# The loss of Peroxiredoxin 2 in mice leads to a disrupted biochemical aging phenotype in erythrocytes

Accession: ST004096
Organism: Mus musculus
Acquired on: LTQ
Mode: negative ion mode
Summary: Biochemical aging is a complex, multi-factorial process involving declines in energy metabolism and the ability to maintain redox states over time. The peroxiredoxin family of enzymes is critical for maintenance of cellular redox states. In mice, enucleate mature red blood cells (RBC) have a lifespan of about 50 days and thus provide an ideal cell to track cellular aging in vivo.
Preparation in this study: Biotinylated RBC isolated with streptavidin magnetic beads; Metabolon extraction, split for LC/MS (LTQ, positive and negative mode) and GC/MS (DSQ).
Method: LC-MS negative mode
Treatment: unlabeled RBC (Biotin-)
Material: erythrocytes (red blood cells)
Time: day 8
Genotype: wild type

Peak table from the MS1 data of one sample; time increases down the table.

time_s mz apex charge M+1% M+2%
355 705.7 4.2e3 - - -
355 891.8 4.1e3 - - -
355 370.4 3.8e3 - - -
355 386.5 3.2e3 - - -
355 752.6 3.2e3 - - -
355 426.4 3.1e3 - - -
355 511.4 2.4e3 - - -
356 134.2 1.6e4 - - -
356 353.4 1.1e4 - - -
356 695.3 9.8e3 - - -
356 462.2 8.9e3 - - -
356 463.5 8.5e3 - - -
356 411.4 7.9e3 - - -
356 879.4 7.5e3 - - -
356 378.2 5.8e3 - - -
356 287.3 5.7e3 - - -
356 850.1 5.5e3 - - -
356 868.2 5.2e3 - - -
356 438.5 4.4e3 - - -
356 617.6 4.0e3 - - -
356 461.2 1.4e4 - - -
356 863.4 1.2e4 - - -
356 796.5 1.1e4 - - -
356 707.7 1.0e4 - - -
356 828.4 9.8e3 1 72 -
356 442.6 8.3e3 - - -
356 651.7 6.5e3 - - -
356 443.7 5.9e3 - - -
356 907.5 5.8e3 - - -
356 414.6 4.9e3 - - -
356 816.5 4.3e3 - - -
356 929.3 3.5e3 - - -
357 786.4 1.3e4 - - -
357 212.1 1.2e4 - - -
357 817.6 8.2e3 - - -
357 170.2 8.1e3 - - -
357 338.5 7.9e3 - - -
357 866.0 7.3e3 - - -
357 202.3 6.7e3 - - -
357 394.1 4.9e3 - - -
